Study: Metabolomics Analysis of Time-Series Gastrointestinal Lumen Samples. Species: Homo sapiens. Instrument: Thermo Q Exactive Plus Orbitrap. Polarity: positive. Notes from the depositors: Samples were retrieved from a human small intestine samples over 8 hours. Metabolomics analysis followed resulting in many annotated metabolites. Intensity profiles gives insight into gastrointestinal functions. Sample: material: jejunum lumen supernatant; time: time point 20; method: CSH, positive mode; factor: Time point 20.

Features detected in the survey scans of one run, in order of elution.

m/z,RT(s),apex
318.2419,198,2.1e5
362.2381,198,2.0e5
391.2561,198,1.9e5
298.2752,198,1.7e5
804.5501,198,1.4e5
367.2832,198,1.4e5
164.9307,198,1.4e5
294.2441,198,1.4e5
693.4383,198,1.3e5
339.2222,198,1.2e5
237.0771,198,1.1e5
353.2678,198,1.0e5
304.1783,198,1.0e5
152.9477,198,9.0e4
357.3377,198,5.3e5
282.2803,198,4.0e5
279.3056,198,3.5e5
210.1108,198,3.4e5
336.2522,198,2.4e5
280.1637,198,1.3e5
401.3751,198,1.2e5
531.1913,198,1.2e5
394.2946,198,1.2e5
297.2632,198,1.1e5
415.2130,198,9.9e4
302.3068,198,9.8e4
310.2390,198,9.5e4
489.3144,199,3.3e5
241.1745,199,2.3e5
525.1744,199,1.8e5
511.2969,199,1.8e5
218.1522,199,1.1e5
241.2282,199,9.1e4
534.3729,199,5.5e5
576.4203,199,3.1e5
343.3333,199,2.4e5
341.3177,199,1.8e5
739.6086,199,1.6e5
458.4219,199,1.2e5
158.1910,199,1.1e5
359.3168,200,2.2e5
312.3272,200,1.9e5
298.3118,200,1.6e5
225.1969,200,1.5e5
359.3284,200,1.3e5
215.1058,200,1.1e5
423.3313,200,9.1e4
397.2731,200,2.5e5
214.0680,200,1.8e5
198.2365,200,1.0e5
260.1521,200,9.1e4
135.1020,200,5.0e5
771.5784,200,2.5e5
158.0352,200,1.3e5
302.1417,200,1.2e5
158.0637,200,9.9e4
131.1629,201,5.1e5
354.8959,201,8.9e4
381.3854,202,1.6e5
459.4174,202,1.6e5
336.3273,202,4.3e5
628.1972,202,1.5e5
186.2225,202,1.3e5
358.3093,202,1.1e5
183.1945,203,1.1e5
284.9113,203,9.4e4
198.1968,203,1.4e5
342.8699,203,9.0e4
310.3115,204,2.5e5
128.9540,204,9.1e4
407.3148,204,9.0e4
214.0748,204,4.9e5
143.1548,204,1.1e5
391.3159,204,1.0e5
214.1509,205,4.4e5
466.8869,205,1.3e5
252.0468,205,1.0e5
346.8822,205,1.3e5
214.1448,206,4.0e5
214.1130,206,1.6e5
502.4125,206,1.5e5
243.2441,206,1.1e5
608.8795,206,1.0e5
350.3069,206,2.7e5
507.3680,206,1.2e5
218.0852,206,9.6e4
701.6217,207,2.3e5
925.5234,207,2.3e5
258.1509,207,1.0e5
534.8747,207,1.0e5
239.2255,207,9.9e4
214.0620,207,9.7e4
225.2101,207,1.4e5
214.0645,207,9.5e4
173.0792,207,9.1e4
214.1094,208,2.7e5
196.1599,208,1.6e5
138.1283,208,1.1e5
315.2112,208,9.6e4
459.4177,208,1.4e5
530.8627,208,9.9e4
460.2711,209,1.3e5
217.1058,209,1.3e5
124.0874,209,1.1e5
213.2289,209,1.5e5
312.3274,209,1.5e5
410.8576,209,1.0e5
217.0985,209,8.8e4
447.3485,210,2.6e5
626.3514,210,2.0e5
142.1596,210,1.2e5
449.3390,210,5.6e5
261.1498,210,4.5e5
481.2557,210,4.5e5
819.5211,210,3.5e5
458.3494,210,2.8e5
454.2947,210,2.8e5
549.2432,210,2.8e5
123.0992,210,2.0e5
200.8832,210,1.7e5
191.0710,210,1.6e5
123.1018,210,1.2e5
214.1062,211,4.7e5
209.0816,211,2.2e5
216.0800,211,1.0e5
304.1764,212,1.2e5
388.3437,212,4.3e5
783.5778,212,2.7e5
458.4221,213,3.2e5
394.3039,213,2.9e5
472.4378,213,2.7e5
354.3379,213,1.4e5
534.8749,213,1.7e5
421.2942,213,1.0e5
209.2020,213,9.4e4
726.4313,213,9.3e4
405.3856,214,3.0e5
461.4483,214,2.4e5
658.4448,214,2.0e5
441.3356,214,1.1e5
168.1238,214,8.8e4
447.4325,214,3.1e5
196.1809,214,1.7e5
214.1164,214,1.2e5
199.1813,214,1.1e5
395.3148,214,3.0e5
166.0982,214,1.0e5
144.9828,214,1.0e5
224.2016,215,2.2e5
456.8582,215,1.2e5
498.9030,215,1.0e5
198.9577,215,1.0e5
200.9531,215,9.3e4
572.3641,215,9.3e4
159.0272,216,1.4e5
217.1058,216,1.2e5
398.8993,216,1.1e5
173.0792,216,9.2e4
472.9038,216,2.3e5
196.1191,216,1.0e5
540.8916,217,1.9e5
214.0655,217,1.6e5
381.2997,217,1.4e5
454.2945,217,1.3e5
410.8575,218,1.2e5
230.1414,218,1.1e5
408.3829,218,4.9e5
386.4009,218,3.4e5
488.8744,218,1.5e5
414.8700,218,1.3e5
579.3520,218,1.1e5
264.9297,218,8.7e4
449.3247,219,1.9e5
198.1775,219,3.1e5
196.1622,219,1.6e5
252.0467,220,1.2e5
198.1960,220,1.1e5
214.0358,220,5.4e5
214.1504,220,5.1e5
196.1806,220,1.5e5
367.3196,220,9.9e4
211.1943,220,9.1e4
214.0316,221,5.8e5
407.3512,221,3.7e5
430.4272,221,3.4e5
354.8961,221,1.1e5
258.1509,221,9.5e4
524.8457,221,9.4e4
466.8869,222,1.6e5
225.2101,222,1.3e5
214.1130,222,1.9e5
214.0628,222,1.3e5
608.8789,222,1.3e5
598.8504,222,1.1e5
214.0713,223,3.2e5
781.5796,223,2.8e5
196.1806,223,1.7e5
198.1965,223,1.4e5
183.1946,223,1.3e5
159.0272,223,1.1e5
